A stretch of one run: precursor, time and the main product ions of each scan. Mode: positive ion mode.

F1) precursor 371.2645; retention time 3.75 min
{"peaks": [[89.0518, 0.042], [133.0471, 0.100], [171.1470, 1.000], [177.0874, 0.119], [221.1229, 0.049], [239.2057, 0.022], [265.1779, 0.052], [283.1728, 0.062], [327.3071, 0.051], [353.1995, 0.071], [362.3493, 0.174]]}

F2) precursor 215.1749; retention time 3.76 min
{"peaks": [[74.0988, 1.000], [97.0649, 0.096], [99.1334, 0.104], [116.0849, 0.154], [123.1040, 0.150], [138.1205, 0.478], [155.1592, 0.066], [156.1638, 0.694], [159.1247, 0.093], [182.1967, 0.210], [183.1946, 0.045], [185.1868, 0.097], [197.1132, 0.152], [198.1310, 0.103]]}

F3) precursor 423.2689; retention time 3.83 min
{"peaks": [[223.0779, 0.087], [335.3180, 0.028], [349.2319, 0.038], [363.3077, 0.062], [365.1569, 0.058], [377.3719, 0.029], [387.2273, 0.029], [389.9983, 0.026], [391.1448, 0.062], [404.2843, 0.031], [405.2433, 0.232], [406.3418, 0.093], [414.8078, 1.000], [415.8021, 0.027]]}

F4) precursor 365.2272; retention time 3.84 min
{"peaks": [[150.9727, 0.102], [183.1246, 0.269], [185.0810, 0.103], [195.1620, 0.155], [227.1327, 0.338], [277.1406, 0.086], [291.2900, 0.081], [305.1891, 0.233], [307.2364, 0.224], [329.2413, 0.139], [333.1839, 0.318], [347.2553, 1.000], [348.1514, 0.180], [356.4231, 0.226]]}

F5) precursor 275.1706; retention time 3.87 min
{"peaks": [[217.1621, 0.025], [233.2492, 0.025], [239.2823, 0.037], [240.1381, 0.170], [243.1892, 0.021], [257.1709, 0.271], [258.1950, 1.000]]}

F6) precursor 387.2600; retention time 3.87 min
{"peaks": [[123.0414, 0.208], [137.0569, 0.156], [138.0648, 0.112], [171.1487, 0.174], [181.0830, 0.488], [183.0622, 0.658], [187.1437, 0.075], [195.0985, 0.729], [197.0777, 0.130], [239.1246, 0.091], [253.1402, 0.202], [255.1194, 1.000], [295.1509, 0.039], [313.1613, 0.579]]}

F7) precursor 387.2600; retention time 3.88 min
{"peaks": [[122.9794, 0.102], [137.0234, 0.128], [171.0831, 0.565], [181.0341, 0.295], [183.0386, 0.334], [187.0747, 0.105], [195.0760, 0.522], [197.0340, 0.070], [253.0789, 0.247], [255.1187, 1.000], [313.1560, 0.738], [329.0756, 0.065], [369.1360, 0.095], [378.3651, 0.100]]}

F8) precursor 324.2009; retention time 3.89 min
{"peaks": [[95.0833, 0.045], [119.9898, 0.037], [139.0043, 0.041], [140.1427, 0.278], [144.0749, 0.051], [180.1008, 0.047], [241.0773, 0.037], [292.8522, 0.035], [293.1321, 1.000], [293.1712, 0.092], [306.1668, 0.152]]}

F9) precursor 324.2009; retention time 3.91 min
{"peaks": [[140.1541, 0.185], [236.0905, 0.133], [240.1315, 0.117], [263.9955, 0.151], [267.1745, 0.104], [277.3055, 0.100], [280.1592, 0.102], [289.1210, 0.271], [292.2542, 0.109], [293.1443, 0.190], [305.2430, 0.182], [306.2097, 1.000], [307.2113, 0.345], [316.2935, 0.133]]}

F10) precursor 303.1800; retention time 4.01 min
{"peaks": [[141.0682, 0.058], [156.1295, 0.046], [191.1064, 0.052], [216.0229, 0.051], [229.1761, 0.108], [239.1082, 0.079], [243.2151, 0.075], [257.2202, 0.151], [258.2179, 0.063], [259.2046, 0.051], [271.2031, 1.000], [275.2975, 0.044], [285.1400, 0.409], [286.1252, 0.141]]}

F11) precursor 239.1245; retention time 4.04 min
{"peaks": [[133.0589, 0.028], [163.0800, 1.000], [207.0626, 0.040], [209.0978, 0.222], [221.1166, 0.106]]}

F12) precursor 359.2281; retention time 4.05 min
{"peaks": [[123.0402, 0.120], [137.0183, 0.127], [143.0718, 1.000], [179.1175, 0.053], [197.1095, 0.149], [211.0187, 0.233], [217.0666, 0.116], [227.0935, 0.052], [255.0580, 0.115], [271.0811, 0.587], [285.1564, 0.275], [327.1695, 0.101], [341.2218, 0.387], [342.2074, 0.083]]}

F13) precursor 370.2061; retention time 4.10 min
{"peaks": [[89.0506, 0.059], [133.0814, 0.078], [177.1007, 0.179], [221.1343, 0.063], [265.1745, 0.222], [338.2437, 0.020], [352.4057, 0.039], [353.2244, 1.000], [353.8557, 0.042]]}

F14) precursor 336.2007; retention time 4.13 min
{"peaks": [[101.0065, 0.129], [115.0683, 0.240], [123.0938, 0.385], [157.0340, 0.114], [169.1638, 0.135], [172.9385, 0.139], [201.0447, 0.200], [243.0771, 0.177], [251.0906, 0.142], [261.1653, 0.172], [291.2584, 0.117], [301.1657, 0.508], [318.1890, 0.548], [319.1541, 1.000]]}

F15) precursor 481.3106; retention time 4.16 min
{"peaks": [[123.0577, 0.092], [156.9876, 0.207], [215.1156, 0.082], [353.2607, 0.120], [367.2132, 0.157], [368.2323, 0.090], [369.1971, 0.470], [387.2190, 0.508], [405.2185, 0.498], [423.2856, 0.265], [449.2961, 0.097], [463.3153, 0.321], [464.2913, 0.254], [472.8111, 1.000]]}

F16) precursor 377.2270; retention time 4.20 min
{"peaks": [[139.0709, 0.586], [140.1434, 0.755], [144.1014, 0.699], [151.0722, 0.968], [153.0883, 0.513], [155.0684, 0.458], [165.0880, 1.000], [195.0979, 0.643], [203.9174, 0.468], [209.1153, 0.496], [243.0894, 0.644], [251.1602, 0.685], [257.1051, 0.537], [297.2094, 0.545]]}

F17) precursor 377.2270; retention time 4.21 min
{"peaks": [[209.1713, 0.106], [213.0321, 0.132], [251.2244, 0.144], [271.1251, 0.105], [303.2538, 0.186], [317.2846, 0.182], [319.2206, 0.243], [331.2320, 0.206], [333.3152, 0.137], [342.1909, 0.302], [345.2489, 0.252], [359.1801, 1.000], [360.2344, 0.552], [369.3170, 0.112]]}

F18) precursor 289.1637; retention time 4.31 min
{"peaks": [[169.1522, 0.072], [171.2209, 0.215], [189.0099, 0.074], [197.1951, 0.077], [229.2193, 0.144], [231.2720, 0.104], [243.1982, 0.182], [247.2985, 0.124], [253.1873, 0.136], [254.1977, 0.167], [257.2140, 0.229], [261.2500, 0.195], [271.1446, 1.000], [272.1148, 0.777]]}

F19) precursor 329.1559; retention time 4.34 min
{"peaks": [[122.9827, 0.096], [137.0188, 0.270], [137.9943, 0.050], [139.0161, 0.060], [181.0325, 0.168], [183.0221, 0.302], [195.0614, 0.144], [197.0897, 0.443], [239.1071, 0.066], [251.0113, 0.050], [253.0879, 0.052], [255.1094, 1.000], [269.1345, 0.144], [311.2060, 0.111]]}

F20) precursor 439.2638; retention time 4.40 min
{"peaks": [[251.2124, 0.233], [281.1899, 0.205], [307.2043, 0.391], [309.1961, 0.180], [321.2516, 0.151], [324.9282, 0.203], [351.2757, 0.408], [363.1927, 0.315], [365.2060, 0.151], [379.2482, 0.721], [381.2177, 0.606], [407.2615, 0.568], [421.2716, 1.000], [430.4401, 0.195]]}

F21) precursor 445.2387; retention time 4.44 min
{"peaks": [[137.0483, 0.137], [181.0139, 0.317], [183.0492, 0.124], [195.0584, 0.724], [237.1165, 0.138], [239.0750, 0.161], [253.1250, 0.748], [255.0940, 0.098], [311.1850, 0.345], [313.1900, 0.514], [371.2027, 1.000], [385.2383, 0.110], [427.2654, 0.093], [429.1214, 0.561]]}

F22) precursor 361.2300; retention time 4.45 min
{"peaks": [[123.0410, 0.997], [137.0570, 0.701], [139.0724, 0.550], [140.1425, 0.244], [155.0669, 0.559], [183.0622, 0.415], [195.0978, 0.259], [197.0779, 0.701], [213.1096, 0.643], [229.1051, 0.245], [255.1190, 1.000], [269.1361, 0.397], [271.1147, 0.296], [287.1437, 0.362]]}

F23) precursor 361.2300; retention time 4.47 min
{"peaks": [[155.0360, 0.225], [197.0611, 0.363], [211.1472, 0.318], [213.1440, 0.253], [229.1088, 0.225], [255.1552, 0.305], [269.2058, 0.230], [287.1576, 0.454], [315.2939, 0.251], [316.2463, 0.331], [326.2246, 0.218], [329.1689, 0.582], [343.2505, 1.000], [344.1859, 0.491]]}

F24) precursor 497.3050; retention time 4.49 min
{"peaks": [[195.0923, 0.105], [227.1686, 0.068], [239.1547, 0.182], [271.1655, 0.326], [315.1759, 0.181], [401.2929, 0.020], [421.4154, 0.024], [433.2599, 0.074], [437.3036, 0.021], [439.4503, 0.040], [465.2993, 1.000], [479.4426, 0.046]]}

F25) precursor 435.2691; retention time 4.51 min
{"peaks": [[285.2078, 0.177], [293.1795, 0.425], [321.0890, 0.247], [322.8232, 0.440], [325.0179, 0.220], [338.3436, 0.148], [375.2747, 0.268], [377.3848, 0.450], [382.6572, 0.234], [399.3087, 0.157], [403.2737, 0.261], [417.3159, 1.000], [418.4184, 0.359], [426.5190, 0.863]]}

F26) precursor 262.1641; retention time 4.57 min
{"peaks": [[99.1104, 0.092], [113.0129, 0.132], [115.1153, 0.064], [127.0709, 0.265], [185.1163, 0.176], [188.1800, 0.079], [203.1471, 0.083], [209.2320, 0.069], [217.1713, 0.335], [227.1518, 0.926], [233.2112, 0.090], [234.1978, 0.240], [244.1640, 1.000], [245.1902, 0.747]]}

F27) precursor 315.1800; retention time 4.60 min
{"peaks": [[163.0722, 1.000], [177.0879, 0.148], [207.0983, 0.134], [209.1140, 0.098], [239.1245, 0.448], [285.1662, 0.020]]}

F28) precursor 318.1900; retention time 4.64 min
{"peaks": [[97.0701, 0.110], [99.0005, 0.165], [102.1306, 0.188], [115.0619, 0.066], [123.1257, 0.078], [157.0270, 0.292], [169.1577, 0.121], [183.1531, 0.068], [187.1491, 0.066], [243.1866, 0.126], [255.2146, 0.114], [283.2018, 0.225], [300.3196, 0.255], [301.1697, 1.000]]}

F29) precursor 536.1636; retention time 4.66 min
{"peaks": [[147.0652, 0.038], [149.0445, 0.628], [167.0549, 0.170], [221.0837, 0.121], [223.0630, 0.084], [225.0422, 0.084], [239.0943, 0.069], [281.0503, 0.638], [299.0608, 1.000], [326.9645, 0.082], [341.0167, 0.078], [344.9754, 0.316], [359.0275, 0.136], [415.0353, 0.192]]}

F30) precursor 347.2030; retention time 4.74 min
{"peaks": [[219.1707, 0.111], [237.2462, 0.131], [243.1833, 0.142], [270.2438, 0.159], [275.2115, 0.113], [287.1465, 0.146], [289.2430, 0.183], [301.1025, 0.207], [304.2042, 0.107], [311.2730, 0.109], [315.1455, 0.678], [319.2363, 0.165], [329.2038, 1.000], [330.2068, 0.469]]}

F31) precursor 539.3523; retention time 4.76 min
{"peaks": [[123.0777, 0.208], [137.0622, 0.082], [157.0281, 0.080], [181.0988, 0.286], [215.0748, 0.649], [411.2285, 0.076], [427.2468, 0.154], [445.2637, 0.614], [463.3031, 1.000], [481.4322, 0.357], [506.1979, 0.256], [507.3697, 0.091], [521.3486, 0.208], [522.1949, 0.784]]}

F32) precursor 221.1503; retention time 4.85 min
{"peaks": [[102.0961, 0.119], [123.1064, 0.120], [125.0354, 0.074], [149.1078, 0.055], [151.1112, 0.353], [161.1706, 0.328], [163.1452, 0.203], [165.1823, 0.054], [171.1361, 0.158], [175.1531, 0.217], [177.1392, 0.067], [179.1617, 0.292], [193.1895, 0.103], [203.1662, 1.000]]}

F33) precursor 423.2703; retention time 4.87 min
{"peaks": [[123.1535, 0.044], [157.1267, 0.046], [213.1382, 0.076], [215.0797, 0.111], [329.2980, 0.127], [347.2206, 1.000], [349.2809, 0.047], [363.2259, 0.128], [365.1874, 0.557], [377.4099, 0.051], [387.2574, 0.061], [391.2996, 0.073], [405.3205, 0.344], [406.2232, 0.054]]}

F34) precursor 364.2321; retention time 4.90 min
{"peaks": [[113.1127, 0.079], [119.0858, 0.112], [127.1207, 0.078], [249.1465, 0.079], [277.1742, 0.125], [289.2296, 0.117], [305.1385, 0.250], [307.1542, 0.320], [319.2378, 0.141], [329.1907, 0.165], [333.2378, 0.240], [338.3688, 0.099], [347.2692, 1.000], [348.3383, 0.240]]}

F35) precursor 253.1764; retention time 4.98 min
{"peaks": [[123.0626, 0.029], [151.0481, 0.089], [183.0880, 1.000], [193.0687, 0.041], [195.0827, 0.068], [207.1197, 0.053], [211.1429, 0.026], [217.1028, 0.061], [221.1441, 0.241], [235.1510, 0.569]]}

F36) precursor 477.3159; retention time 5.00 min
{"peaks": [[123.0412, 0.631], [137.0568, 0.555], [139.0722, 0.368], [151.0726, 0.384], [181.0827, 0.505], [195.0981, 0.631], [197.0777, 0.519], [239.1246, 0.395], [253.1402, 0.404], [255.1190, 1.000], [269.1358, 0.495], [271.0973, 0.449], [271.1506, 0.460], [295.1876, 0.395]]}

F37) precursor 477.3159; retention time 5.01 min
{"peaks": [[255.1063, 0.307], [269.2025, 0.394], [271.1549, 0.341], [329.1966, 0.242], [345.2873, 0.372], [383.3347, 0.262], [385.3438, 0.252], [401.1424, 0.319], [403.2933, 0.751], [419.2431, 0.388], [445.3616, 0.571], [458.7186, 0.351], [459.3604, 1.000], [460.3345, 0.769]]}

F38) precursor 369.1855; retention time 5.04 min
{"peaks": [[123.0414, 0.063], [165.0879, 1.000], [181.0830, 0.055], [195.0983, 0.217], [197.0780, 0.048], [209.1140, 0.142], [221.1142, 0.047], [237.1090, 0.064], [247.1659, 0.079], [255.1556, 0.196], [295.1510, 0.090], [299.1817, 0.043], [337.1584, 0.146], [369.1865, 0.504]]}

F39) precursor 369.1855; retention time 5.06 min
{"peaks": [[165.0198, 0.263], [181.0560, 0.093], [195.0237, 0.206], [197.0361, 0.118], [209.0430, 0.212], [237.0783, 0.170], [255.1205, 0.564], [277.1482, 0.094], [295.1794, 0.381], [299.1120, 1.000], [309.1908, 0.235], [311.1974, 0.092], [337.2551, 0.210], [351.1835, 0.312]]}

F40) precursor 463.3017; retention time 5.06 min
{"peaks": [[123.0796, 0.303], [171.1489, 0.500], [179.1035, 0.411], [181.0231, 0.307], [195.0976, 0.239], [207.0990, 0.419], [209.1128, 0.311], [233.0404, 0.293], [251.1610, 1.000], [253.1402, 0.592], [255.1162, 0.249], [359.1899, 0.604], [401.1894, 0.963], [431.2038, 0.286]]}

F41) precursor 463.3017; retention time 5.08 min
{"peaks": [[137.0956, 0.089], [255.2553, 0.123], [359.1534, 0.101], [369.2665, 0.159], [387.1444, 0.209], [401.1767, 0.224], [403.2564, 0.153], [405.3761, 0.452], [427.3467, 0.110], [428.3074, 0.104], [431.2173, 0.467], [433.3506, 0.167], [445.2479, 0.505], [446.1921, 1.000]]}

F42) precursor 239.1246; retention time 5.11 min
{"peaks": [[123.0660, 0.061], [139.0667, 0.050], [155.0495, 0.090], [161.1274, 0.044], [163.0188, 1.000], [169.0330, 0.040], [179.0973, 0.139], [181.0941, 0.089], [193.1109, 0.083], [203.1015, 0.157], [207.1089, 0.122], [209.0838, 0.244], [211.0989, 0.065], [221.1197, 0.597]]}

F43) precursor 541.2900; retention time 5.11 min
{"peaks": [[151.0725, 0.077], [163.0724, 0.646], [165.0881, 0.068], [177.0881, 0.055], [195.0985, 1.000], [207.0984, 0.131], [209.1143, 0.064], [239.1247, 0.684], [241.1402, 0.056], [253.1404, 0.025], [271.1509, 0.167], [283.1507, 0.066], [315.1768, 0.047], [541.2948, 0.061]]}

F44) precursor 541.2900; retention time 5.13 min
{"peaks": [[162.9831, 0.024], [195.0379, 0.049], [239.0876, 0.114], [271.0992, 0.104], [315.1381, 0.204], [477.2975, 0.048], [509.2992, 1.000], [510.2506, 0.021]]}

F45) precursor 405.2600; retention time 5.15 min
{"peaks": [[285.2305, 0.116], [292.3015, 0.225], [330.2721, 0.114], [342.1640, 0.122], [345.1501, 0.212], [347.1633, 0.439], [359.2252, 0.233], [360.1707, 0.467], [369.3543, 0.127], [370.2824, 0.179], [373.2496, 0.199], [386.2253, 0.172], [387.2221, 1.000], [388.1889, 0.622]]}

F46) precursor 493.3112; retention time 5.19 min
{"peaks": [[250.2896, 0.165], [266.2358, 0.445], [343.2767, 0.150], [361.3031, 0.148], [365.2246, 0.191], [399.3439, 0.160], [417.3166, 0.319], [419.3471, 0.331], [433.2388, 0.216], [435.4303, 0.838], [461.2961, 0.611], [474.3893, 0.166], [475.3641, 1.000], [476.2800, 0.300]]}

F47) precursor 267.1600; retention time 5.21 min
{"peaks": [[123.0507, 0.299], [169.0644, 0.403], [193.1564, 0.068], [203.1663, 0.121], [207.0731, 0.106], [209.1207, 0.276], [211.1449, 0.064], [221.1537, 0.326], [225.1646, 0.089], [231.2009, 0.155], [235.0955, 0.127], [239.1641, 0.063], [249.1171, 1.000], [250.0192, 0.058]]}

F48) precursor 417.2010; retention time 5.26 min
{"peaks": [[255.1225, 0.206], [315.1697, 0.337], [329.1575, 0.552], [343.2463, 0.198], [357.1910, 0.144], [359.2877, 0.144], [371.2783, 0.142], [381.2934, 0.155], [382.3386, 0.198], [385.2624, 0.292], [398.2871, 0.204], [399.2455, 1.000], [400.1979, 0.406], [408.8116, 0.145]]}

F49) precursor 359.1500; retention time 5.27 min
{"peaks": [[91.0707, 0.241], [97.0378, 0.117], [105.0122, 0.057], [109.0406, 0.037], [126.9976, 0.235], [145.0368, 0.156], [201.0465, 0.042], [219.0850, 0.092], [231.0979, 0.092], [249.1009, 0.331], [251.1255, 1.000], [267.1160, 0.501], [270.2116, 0.069], [341.1787, 0.414]]}

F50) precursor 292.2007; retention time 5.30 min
{"peaks": [[125.0706, 0.013], [126.0545, 0.015], [139.0722, 0.005], [151.0723, 0.015], [208.1439, 0.019], [209.1279, 0.149], [218.1282, 0.069], [221.1503, 0.208], [222.1540, 0.068], [274.1922, 0.028], [292.2013, 1.000]]}

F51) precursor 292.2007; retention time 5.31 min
{"peaks": [[113.0367, 0.025], [209.0847, 0.113], [221.1224, 1.000], [222.1172, 0.321], [256.2241, 0.021], [260.0621, 0.021], [273.1827, 0.028], [274.1705, 0.197], [275.0595, 0.097]]}

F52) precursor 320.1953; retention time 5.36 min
{"peaks": [[125.0862, 0.073], [195.0880, 0.154], [227.1477, 0.086], [236.1545, 0.080], [237.0832, 0.515], [245.1670, 0.082], [246.1518, 0.169], [267.1982, 0.067], [275.2289, 0.059], [285.2027, 0.159], [292.2711, 0.054], [301.1737, 0.133], [302.1741, 1.000], [303.1323, 0.603]]}

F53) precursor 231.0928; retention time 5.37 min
{"peaks": [[124.0630, 0.162], [156.1243, 0.140], [170.9917, 0.192], [173.1400, 0.368], [175.0790, 0.741], [185.1723, 0.318], [187.0959, 0.170], [189.1727, 0.520], [199.2050, 0.092], [201.2008, 0.084], [203.0685, 0.668], [212.2239, 0.117], [213.1562, 1.000], [214.1147, 0.317]]}

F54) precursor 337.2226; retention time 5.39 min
{"peaks": [[123.0650, 0.027], [137.1375, 0.021], [193.1236, 0.036], [261.2131, 0.029], [265.2394, 0.054], [277.1440, 0.066], [279.1619, 0.060], [291.2298, 0.043], [292.2255, 0.271], [301.2235, 0.036], [305.1784, 0.196], [319.2400, 0.296], [320.2408, 1.000]]}

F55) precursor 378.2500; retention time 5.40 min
{"peaks": [[99.0350, 0.232], [111.0524, 0.127], [113.0773, 0.169], [115.0996, 0.077], [123.0580, 0.124], [141.1238, 0.084], [157.0593, 0.242], [248.1346, 0.116], [292.2056, 0.180], [320.2374, 0.091], [343.2514, 0.167], [346.2625, 0.086], [360.2693, 0.840], [361.1697, 1.000]]}

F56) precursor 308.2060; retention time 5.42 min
{"peaks": [[164.0862, 0.064], [180.1641, 0.052], [208.2502, 0.024], [248.2226, 0.076], [249.1725, 0.028], [250.2928, 0.059], [265.2397, 0.056], [266.1663, 0.024], [272.2330, 0.046], [273.3295, 0.064], [276.1243, 0.084], [278.3178, 0.026], [290.2437, 1.000], [291.2567, 0.236]]}

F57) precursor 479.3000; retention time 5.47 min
{"peaks": [[253.1380, 0.272], [265.1678, 0.310], [375.2720, 0.295], [385.2705, 0.280], [403.2481, 0.452], [415.1403, 0.193], [419.1441, 0.363], [421.2889, 0.907], [432.3231, 0.172], [443.4123, 0.161], [447.3492, 0.805], [460.3947, 0.283], [461.3210, 1.000], [462.2349, 0.351]]}

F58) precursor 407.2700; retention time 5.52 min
{"peaks": [[88.1126, 0.648], [304.1775, 1.000], [305.1708, 0.648], [320.2708, 0.166], [334.2712, 0.316], [347.2896, 0.439], [349.2418, 0.215], [361.2110, 0.104], [371.3178, 0.094], [372.2816, 0.178], [375.2133, 0.310], [388.3010, 0.225], [389.3123, 0.862], [390.2958, 0.379]]}

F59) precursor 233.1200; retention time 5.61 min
{"peaks": [[111.0440, 0.096], [135.0802, 0.052], [149.0594, 0.167], [151.0724, 0.033], [159.0803, 0.037], [187.1114, 1.000], [189.1266, 0.034], [191.1063, 0.064], [191.1428, 0.032], [205.0856, 0.038], [205.1218, 0.179], [215.1062, 0.534], [215.1436, 0.042], [233.1164, 0.922]]}

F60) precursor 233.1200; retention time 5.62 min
{"peaks": [[149.1065, 0.030], [173.1365, 0.030], [175.0780, 0.031], [187.1312, 1.000], [189.1638, 0.051], [191.1922, 0.055], [205.1286, 0.107], [215.1609, 0.511], [216.0956, 0.021]]}

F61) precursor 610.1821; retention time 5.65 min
{"peaks": [[149.0444, 0.481], [167.0550, 0.131], [221.0837, 0.519], [225.0422, 0.079], [239.0942, 0.339], [266.9982, 0.141], [281.0504, 0.273], [285.0088, 0.983], [299.0608, 0.469], [344.9753, 0.162], [355.0690, 1.000], [400.9835, 0.264], [415.0347, 0.084], [418.9941, 0.154]]}

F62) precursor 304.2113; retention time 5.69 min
{"peaks": [[109.1231, 0.101], [148.0430, 0.156], [211.1176, 0.403], [227.1286, 0.139], [228.2184, 0.094], [246.2020, 0.116], [248.1713, 0.076], [251.1943, 0.102], [268.2288, 0.134], [269.2036, 0.147], [272.1557, 0.218], [276.2563, 0.103], [286.2184, 0.850], [287.1749, 1.000]]}

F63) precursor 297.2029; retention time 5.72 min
{"peaks": [[169.1198, 0.061], [195.0605, 0.070], [196.0636, 0.382], [197.0228, 0.058], [219.1176, 0.065], [227.1981, 0.061], [237.1812, 0.286], [239.1702, 0.068], [251.1768, 0.093], [253.1966, 0.100], [261.1669, 0.083], [265.1665, 1.000], [279.1471, 0.749], [280.1576, 0.050]]}

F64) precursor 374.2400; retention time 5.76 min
{"peaks": [[122.9809, 0.071], [169.0465, 0.091], [291.1620, 0.487], [297.1858, 0.108], [300.1757, 0.086], [311.2589, 0.158], [314.2188, 0.095], [318.2334, 0.078], [329.2674, 0.097], [339.1417, 0.216], [342.1143, 0.179], [355.2505, 0.079], [356.2583, 0.518], [357.1476, 1.000]]}

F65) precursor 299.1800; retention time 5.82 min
{"peaks": [[167.0705, 0.315], [197.1585, 0.089], [198.1673, 0.175], [211.1448, 0.144], [225.1561, 0.259], [239.2328, 0.199], [241.1455, 0.099], [243.1387, 0.088], [253.1471, 0.371], [257.1840, 0.092], [263.2657, 0.190], [267.1758, 0.347], [281.1910, 1.000], [282.2298, 0.090]]}

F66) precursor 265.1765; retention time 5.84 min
{"peaks": [[119.0983, 0.039], [129.0225, 0.049], [137.0720, 0.061], [149.1818, 0.055], [195.1248, 0.370], [205.2195, 0.067], [207.1878, 0.050], [219.1400, 0.099], [223.1595, 0.045], [229.1861, 0.076], [233.1815, 1.000], [234.0017, 0.041], [237.2548, 0.047], [247.1813, 0.647]]}

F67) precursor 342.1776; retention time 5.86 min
{"peaks": [[91.0774, 0.179], [91.9969, 0.103], [236.0895, 0.092], [258.1207, 0.114], [265.2260, 0.145], [279.2064, 0.085], [282.1172, 0.143], [284.1663, 0.110], [297.1428, 0.171], [306.2082, 0.104], [307.2251, 0.242], [310.1945, 0.353], [324.1567, 0.914], [325.1737, 1.000]]}

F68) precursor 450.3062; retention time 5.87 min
{"peaks": [[123.1403, 0.057], [292.3259, 0.054], [320.3660, 0.036], [374.2720, 0.041], [387.3016, 0.057], [390.3491, 0.041], [391.3268, 0.402], [392.3223, 1.000], [393.1413, 0.045], [399.2901, 0.051], [415.0082, 0.160], [418.2804, 0.100], [432.3105, 0.344], [433.3098, 0.247]]}

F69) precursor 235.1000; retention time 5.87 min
{"peaks": [[113.0595, 0.108], [119.0489, 0.244], [121.0645, 0.142], [149.0593, 0.084], [175.1112, 0.087], [177.1270, 0.089], [189.0905, 0.178], [189.1272, 0.116], [189.1628, 0.097], [193.1219, 0.114], [207.1011, 0.190], [217.0853, 1.000], [217.1219, 0.360], [217.1583, 0.145]]}

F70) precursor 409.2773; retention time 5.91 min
{"peaks": [[292.2447, 0.277], [293.2193, 0.215], [332.2714, 0.061], [333.2696, 0.078], [335.2289, 0.024], [349.2521, 0.053], [351.2552, 0.021], [360.3292, 0.027], [361.2729, 0.044], [377.3095, 0.026], [390.3848, 0.024], [391.3291, 0.127], [392.2766, 1.000], [393.0613, 0.031]]}

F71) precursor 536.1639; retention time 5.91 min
{"peaks": [[149.0444, 0.533], [151.0720, 0.148], [167.0549, 0.138], [195.0981, 0.157], [221.0835, 0.099], [223.0625, 0.114], [233.1496, 0.137], [277.1758, 0.104], [281.0501, 0.587], [299.0606, 1.000], [309.2022, 0.291], [344.9756, 0.185], [359.0267, 0.172], [415.0347, 0.437]]}

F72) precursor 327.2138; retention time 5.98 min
{"peaks": [[123.0990, 0.041], [177.1660, 0.039], [181.1872, 0.042], [197.1514, 0.049], [239.1886, 0.053], [251.0418, 0.157], [253.1885, 0.056], [267.1862, 0.108], [269.2780, 0.045], [281.3040, 0.060], [291.2355, 0.055], [295.1953, 1.000], [309.2531, 0.397], [310.2812, 0.053]]}

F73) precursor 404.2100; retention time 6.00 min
{"peaks": [[251.0699, 0.043], [253.1305, 0.056], [267.1379, 0.023], [341.1782, 0.102], [358.3020, 0.021], [359.1732, 1.000], [369.2321, 0.060], [372.2837, 0.029], [385.3435, 0.038], [386.2656, 0.137], [387.2030, 0.123]]}

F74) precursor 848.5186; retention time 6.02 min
{"peaks": [[199.0568, 0.112], [331.1907, 0.055], [375.2068, 0.042], [459.3543, 0.033], [503.3113, 0.046], [547.3505, 0.042], [573.4087, 0.034], [591.2867, 0.052], [617.5168, 0.031], [635.4612, 0.031], [661.4790, 0.075], [679.4443, 0.066], [749.4629, 0.167], [767.4656, 1.000]]}

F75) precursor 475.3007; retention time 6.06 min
{"peaks": [[255.1789, 0.097], [271.2758, 0.135], [345.2014, 0.111], [381.3273, 0.102], [387.2569, 0.122], [399.2948, 0.189], [401.2862, 0.138], [415.2925, 0.248], [417.3178, 0.307], [440.3746, 0.195], [443.1974, 0.446], [456.4185, 0.150], [457.3140, 1.000], [458.2356, 0.584]]}

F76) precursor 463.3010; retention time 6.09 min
{"peaks": [[123.0063, 0.103], [157.0502, 0.271], [353.1890, 0.200], [369.1800, 0.937], [376.3582, 0.102], [386.2152, 0.132], [387.2329, 0.660], [403.3391, 0.166], [405.2513, 0.723], [427.2759, 0.116], [431.2459, 0.227], [444.4151, 0.229], [445.3598, 1.000], [446.2843, 0.733]]}

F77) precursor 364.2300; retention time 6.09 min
{"peaks": [[101.0594, 0.036], [123.0803, 0.020], [140.1429, 0.268], [164.1063, 0.021], [280.1641, 0.068], [292.2007, 0.097], [317.2077, 0.031], [346.2477, 1.000]]}

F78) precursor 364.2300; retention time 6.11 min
{"peaks": [[88.0640, 0.249], [99.0305, 0.025], [140.0974, 0.040], [248.1456, 0.028], [280.2009, 0.068], [287.1969, 0.024], [292.1781, 0.086], [304.1680, 0.042], [306.2784, 0.046], [329.1521, 0.046], [332.1670, 0.050], [345.2871, 0.033], [346.2393, 1.000], [347.1216, 0.132]]}

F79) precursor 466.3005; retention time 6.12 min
{"peaks": [[378.3191, 0.031], [392.2526, 0.077], [393.2282, 0.042], [403.2253, 0.029], [406.3443, 0.039], [408.2135, 0.172], [409.1821, 0.030], [419.3374, 0.150], [431.2643, 0.027], [434.2440, 0.037], [447.2816, 0.055], [448.4075, 0.392], [449.1927, 1.000], [449.8073, 0.070]]}

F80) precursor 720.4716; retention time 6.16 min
{"peaks": [[199.0891, 0.229], [225.1407, 0.026], [243.1327, 0.035], [331.1852, 0.111], [375.2412, 0.062], [419.2516, 0.026], [463.2986, 0.033], [533.3726, 0.049], [551.4005, 0.066], [621.4707, 0.083], [639.4250, 1.000]]}

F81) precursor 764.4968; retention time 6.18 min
{"peaks": [[199.0816, 0.267], [225.0886, 0.041], [243.0901, 0.032], [331.1670, 0.117], [375.1864, 0.049], [419.2569, 0.029], [463.3691, 0.027], [507.3072, 0.036], [577.3663, 0.069], [579.5760, 0.030], [595.3776, 0.068], [665.4358, 0.096], [683.4163, 1.000], [684.0223, 0.033]]}

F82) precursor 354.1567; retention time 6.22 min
{"peaks": [[222.2103, 0.123], [271.1414, 0.085], [280.0674, 0.118], [293.2658, 0.084], [294.2553, 0.060], [295.2157, 0.056], [296.2048, 0.122], [309.2635, 0.060], [318.2663, 0.105], [319.2645, 0.067], [322.2746, 0.110], [335.2965, 0.194], [336.2439, 1.000], [337.2721, 0.299]]}

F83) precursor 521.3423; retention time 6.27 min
{"peaks": [[123.0635, 0.174], [181.0726, 0.289], [215.0353, 0.638], [295.2217, 0.158], [339.2081, 0.603], [409.2658, 0.188], [427.1790, 0.248], [445.3121, 1.000], [461.2444, 0.161], [463.2400, 0.913], [489.2784, 0.748], [491.3933, 0.157], [503.3755, 0.484], [504.3735, 0.232]]}

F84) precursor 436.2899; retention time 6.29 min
{"peaks": [[99.1004, 0.062], [113.0844, 0.063], [292.2478, 0.069], [372.3011, 0.074], [373.2652, 0.551], [376.2575, 0.101], [378.3037, 0.333], [391.3170, 0.119], [392.3250, 0.066], [401.2518, 0.161], [404.3423, 0.093], [418.2915, 1.000], [419.3024, 0.367], [427.6783, 0.077]]}

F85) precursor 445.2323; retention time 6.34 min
{"peaks": [[239.1341, 0.116], [255.1049, 0.148], [295.1508, 0.172], [313.2559, 0.099], [329.1741, 0.196], [371.2597, 0.102], [376.3488, 0.086], [385.2122, 0.116], [387.2913, 0.119], [413.2444, 0.294], [415.3314, 0.106], [427.3908, 0.348], [428.2968, 0.160], [429.0976, 1.000]]}

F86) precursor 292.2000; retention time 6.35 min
{"peaks": [[164.1433, 0.072], [209.1283, 0.618], [218.2478, 0.072], [232.1597, 0.073], [234.2110, 0.105], [236.1935, 0.077], [246.1752, 0.086], [248.2126, 0.070], [256.1993, 0.081], [260.2487, 0.084], [264.1742, 0.063], [273.1985, 0.261], [274.1787, 1.000], [275.1673, 0.345]]}

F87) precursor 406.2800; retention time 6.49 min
{"peaks": [[221.1711, 0.029], [304.1744, 1.000], [306.2517, 0.059], [322.1966, 0.053], [348.2140, 0.036], [360.2468, 0.093], [361.2593, 0.071], [370.3200, 0.047], [371.3227, 0.039], [374.2362, 0.030], [378.3301, 0.209], [387.3268, 0.044], [388.2707, 0.359], [389.2158, 0.376]]}

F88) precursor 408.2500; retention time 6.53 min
{"peaks": [[292.1961, 1.000], [292.9743, 0.027], [308.2230, 0.115], [332.2346, 0.263], [360.2488, 0.122], [361.2351, 0.055], [390.2451, 0.064], [391.2487, 0.039]]}

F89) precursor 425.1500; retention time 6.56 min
{"peaks": [[309.1473, 0.024], [365.1855, 0.051], [390.2672, 0.061], [393.2114, 0.033], [406.3926, 0.023], [407.3347, 0.112], [408.2666, 1.000], [409.0886, 0.022]]}

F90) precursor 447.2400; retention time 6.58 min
{"peaks": [[289.2014, 0.533], [345.2298, 0.185], [376.3351, 0.136], [387.1994, 0.453], [388.2587, 0.401], [389.2890, 0.212], [399.3334, 0.207], [400.3087, 0.139], [402.2787, 0.451], [415.2751, 0.263], [428.1923, 0.188], [429.2855, 1.000], [430.5030, 0.440], [431.1400, 0.582]]}

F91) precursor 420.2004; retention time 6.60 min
{"peaks": [[283.1915, 0.108], [292.1772, 0.300], [317.3027, 0.139], [318.1913, 0.552], [336.2102, 0.116], [362.2106, 0.142], [374.2545, 0.234], [375.1893, 0.133], [385.2942, 0.287], [388.2378, 0.186], [392.3415, 0.161], [401.2399, 0.126], [402.2940, 0.816], [403.1606, 1.000]]}

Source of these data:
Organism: Homo sapiens
Instrument: LTQ Orbitrap Velos
Method: lipidomics LC-MS/MS, HSST3 column, positive mode
Treatment: mock infection (control)
Time: 0 h
Material: primary lung fibroblasts
Dataset: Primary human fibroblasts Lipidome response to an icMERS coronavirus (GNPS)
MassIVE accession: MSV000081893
